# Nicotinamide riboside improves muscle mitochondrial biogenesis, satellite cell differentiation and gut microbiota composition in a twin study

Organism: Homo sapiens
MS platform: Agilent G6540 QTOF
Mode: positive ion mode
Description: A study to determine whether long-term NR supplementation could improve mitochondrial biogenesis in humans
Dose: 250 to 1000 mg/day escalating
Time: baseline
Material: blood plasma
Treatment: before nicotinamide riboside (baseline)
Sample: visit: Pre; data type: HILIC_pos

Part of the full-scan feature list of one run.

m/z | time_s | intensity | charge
925.018 | 726 | 4.0e2 | -
228.230 | 727 | 7.4e2 | -
142.122 | 727 | 5.5e2 | -
224.128 | 727 | 5.4e2 | -
169.086 | 727 | 5.4e2 | -
153.138 | 727 | 4.9e2 | -
496.340 | 727 | 4.8e2 | -
346.131 | 727 | 4.4e2 | -
197.129 | 727 | 3.9e2 | -
226.181 | 728 | 2.1e3 | -
199.131 | 728 | 9.4e2 | -
381.339 | 728 | 8.3e2 | -
454.374 | 728 | 6.2e2 | -
169.131 | 728 | 4.9e2 | -
528.428 | 728 | 5.5e2 | -
356.314 | 728 | 4.8e2 | -
440.356 | 728 | 4.7e2 | -
209.136 | 728 | 4.4e2 | -
209.200 | 728 | 4.1e2 | -
453.345 | 728 | 4.1e2 | -
255.205 | 728 | 3.8e2 | -
123.055 | 729 | 5.1e2 | -
456.361 | 729 | 4.0e2 | -
572.457 | 729 | 5.5e2 | -
252.121 | 729 | 4.3e2 | -
280.238 | 729 | 4.3e2 | -
298.046 | 729 | 4.0e2 | -
344.230 | 729 | 4.0e2 | -
154.086 | 730 | 4.7e2 | -
392.287 | 731 | 5.2e2 | -
452.355 | 731 | 3.9e2 | -
226.120 | 731 | 6.6e2 | -
89.060 | 731 | 5.3e2 | -
183.146 | 731 | 5.1e2 | -
170.128 | 731 | 5.0e2 | -
256.225 | 731 | 4.5e2 | -
226.215 | 731 | 4.1e2 | -
322.282 | 732 | 8.5e2 | -
243.205 | 732 | 6.9e2 | -
223.987 | 732 | 5.1e2 | -
124.039 | 732 | 4.4e2 | -
144.138 | 732 | 4.2e2 | -
251.183 | 733 | 7.4e2 | -
115.086 | 733 | 5.2e2 | -
315.112 | 733 | 4.2e2 | -
213.143 | 733 | 6.8e2 | -
256.175 | 733 | 6.0e2 | -
396.360 | 733 | 5.0e2 | -
349.294 | 733 | 4.0e2 | -
351.331 | 734 | 1.1e3 | -
440.382 | 734 | 7.1e2 | -
211.169 | 734 | 5.1e2 | -
172.097 | 734 | 4.3e2 | -
173.128 | 734 | 4.3e2 | -
197.127 | 734 | 4.2e2 | -
242.221 | 734 | 1.0e3 | -
484.382 | 734 | 5.2e2 | -
226.118 | 734 | 5.2e2 | -
453.341 | 734 | 4.9e2 | -
288.254 | 734 | 4.6e2 | -
174.126 | 734 | 4.1e2 | -
629.500 | 734 | 4.1e2 | -
283.280 | 734 | 3.9e2 | -
153.103 | 735 | 7.4e2 | -
454.376 | 735 | 6.2e2 | -
128.107 | 735 | 5.6e2 | -
202.180 | 735 | 4.7e2 | -
294.209 | 735 | 4.2e2 | -
224.132 | 736 | 7.5e2 | -
385.353 | 736 | 6.4e2 | -
131.082 | 736 | 5.9e2 | -
484.407 | 736 | 5.4e2 | -
311.186 | 736 | 4.1e2 | -
226.178 | 736 | 1.3e3 | -
313.329 | 737 | 5.1e2 | -
227.170 | 737 | 1.4e3 | -
364.139 | 737 | 4.7e2 | -
209.131 | 737 | 4.2e2 | -
323.290 | 738 | 4.4e2 | -
280.239 | 740 | 6.1e2 | -
408.331 | 740 | 5.9e2 | -
364.144 | 740 | 5.3e2 | -
198.157 | 740 | 5.1e2 | -
89.060 | 740 | 4.9e2 | -
235.133 | 740 | 4.8e2 | -
172.134 | 740 | 4.8e2 | -
223.216 | 740 | 5.7e2 | -
211.086 | 740 | 4.4e2 | -
124.039 | 741 | 6.4e2 | -
251.186 | 741 | 5.3e2 | -
211.106 | 741 | 5.0e2 | -
258.206 | 741 | 4.8e2 | -
133.076 | 742 | 5.7e2 | -
283.280 | 742 | 5.2e2 | -
202.181 | 742 | 5.1e2 | -
498.398 | 742 | 4.7e2 | -
340.288 | 742 | 3.9e2 | -
396.357 | 744 | 6.3e2 | -
139.049 | 745 | 1.2e3 | -
298.046 | 745 | 5.0e2 | -
346.131 | 745 | 4.8e2 | -
116.071 | 745 | 4.0e2 | -
224.173 | 745 | 4.4e2 | -
341.131 | 746 | 5.2e2 | -
208.168 | 746 | 4.4e2 | -
352.324 | 746 | 3.9e2 | -
349.298 | 746 | 3.8e2 | -
470.385 | 747 | 4.5e2 | -
